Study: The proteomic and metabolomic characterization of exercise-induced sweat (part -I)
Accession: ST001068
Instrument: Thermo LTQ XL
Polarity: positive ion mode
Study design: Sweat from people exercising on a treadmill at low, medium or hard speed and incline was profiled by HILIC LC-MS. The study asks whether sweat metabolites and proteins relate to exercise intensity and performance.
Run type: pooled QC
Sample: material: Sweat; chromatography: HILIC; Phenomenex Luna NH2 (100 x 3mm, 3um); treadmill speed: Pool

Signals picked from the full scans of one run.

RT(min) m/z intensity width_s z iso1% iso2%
0.32 186.883 1.4e5 1 - - -
0.39 124.086 1.3e5 7 - - -
0.56 366.321 3.4e5 2 - - -
0.56 350.324 2.4e5 1 - - -
0.56 421.315 2.2e5 1 - - -
0.56 460.294 2.0e5 1 - - -
0.56 416.266 1.9e5 2 - - -
0.56 336.309 1.5e5 1 - - -
0.56 393.285 1.3e6 1 1 19 -
0.57 322.295 2.9e5 1 - - -
0.57 74.060 1.3e5 6 - - -
0.57 338.253 1.2e6 1 1 23 -
0.57 163.133 1.9e5 2 - - -
0.58 382.280 8.2e5 1 - - -
0.58 426.306 5.6e5 1 - - -
0.58 321.226 5.2e5 1 - - -
0.58 343.207 2.0e5 1 - - -
0.58 470.331 6.1e5 1 - - -
0.58 500.379 4.0e5 2 - - -
0.58 442.336 6.9e5 1 - - -
0.59 514.357 5.6e5 1 - - -
0.59 207.159 4.7e5 2 - - -
0.59 367.268 3.7e5 1 - - -
0.59 224.185 1.9e5 2 - - -
0.59 384.295 1.1e6 2 - - -
0.59 389.249 3.6e5 1 - - -
0.59 309.227 2.6e6 2 1 15 -
0.60 326.253 1.7e6 2 1 18 -
0.60 331.209 7.6e5 2 1 20 -
0.60 289.142 1.9e5 1 - - -
0.60 251.185 5.9e6 2 1 14 -
0.60 273.167 1.7e6 1 1 15 -
0.60 238.120 5.0e5 2 - - -
0.60 296.244 2.7e5 1 - - -
0.61 268.212 8.8e5 2 - - -
0.61 118.086 1.4e5 2 - - -
0.62 314.218 1.7e5 2 - - -
0.62 215.125 2.0e5 2 - - -
0.63 446.295 1.5e5 1 - - -
0.65 476.305 2.8e6 1 1 25 -
0.65 520.332 1.7e6 1 1 26 -
0.65 277.105 4.2e5 2 - - -
0.65 489.313 3.7e5 1 - - -
0.65 393.209 3.7e5 1 - - -
0.65 349.183 2.6e5 1 - - -
0.65 300.201 6.3e6 1 1 12 -
0.65 239.149 6.2e6 2 1 10 -
0.65 256.175 5.4e6 2 1 10 -
0.65 344.227 4.9e6 1 1 15 -
0.65 388.253 4.8e6 1 1 17 -
0.65 432.280 4.1e6 1 1 17 -
0.65 261.131 3.0e6 1 1 9 -
0.65 283.175 2.1e6 1 1 11 -
0.65 305.157 9.9e5 1 - - -
0.65 423.274 8.7e5 1 - - -
0.65 445.287 7.1e5 1 2 45 -
0.65 327.201 7.1e5 1 - - -
0.65 467.299 5.3e5 1 - - -
0.65 284.331 5.1e5 1 - - -
0.65 511.325 3.6e5 1 - - -
0.65 186.885 2.2e5 1 - - -
0.65 284.207 9.3e5 4 - - -
0.65 230.248 8.6e5 1 - - -
0.66 217.104 1.8e6 2 1 8 -
0.66 195.122 5.4e6 3 1 8 -
0.66 212.149 2.3e6 3 1 9 -
0.66 130.159 1.1e6 1 - - -
0.66 272.258 5.5e5 1 - - -
0.66 267.194 8.2e5 1 - - -
0.67 107.966 1.5e5 4 - - -
0.68 240.180 7.0e5 4 - - -
0.68 328.231 3.3e5 4 - - -
0.69 206.138 7.6e5 6 - - -
0.72 87.091 1.4e5 3 - - -
0.72 74.060 1.3e5 4 - - -
0.72 185.129 1.8e5 3 - - -
0.72 118.086 1.2e5 6 - - -
0.73 291.142 1.4e5 3 - - -
0.76 495.241 1.8e5 5 - - -
0.76 124.087 1.2e5 3 - - -
0.78 122.043 1.2e5 3 - - -
0.79 139.050 1.7e7 3 1 6 -
0.79 121.039 1.7e6 3 - - -
0.79 161.032 3.3e5 4 - - -
0.79 197.103 1.7e5 2 - - -
0.79 451.215 1.8e5 2 - - -
0.80 407.190 1.5e5 3 - - -
0.81 451.209 1.3e5 1 - - -
0.82 100.112 3.0e5 8 - - -
0.82 87.092 1.5e5 7 - - -
0.84 319.136 5.0e5 3 - - -
0.87 186.881 1.6e5 2 - - -
0.87 74.060 1.2e5 2 - - -
0.88 427.159 1.5e5 3 - - -
0.88 64.016 1.4e7 5 1 3 -
0.89 105.042 2.6e6 5 1 4 -
0.89 79.989 1.5e6 6 - - -
0.89 78.066 3.8e5 5 - - -
0.89 83.021 1.7e5 3 - - -
0.90 230.248 2.4e5 4 - - -
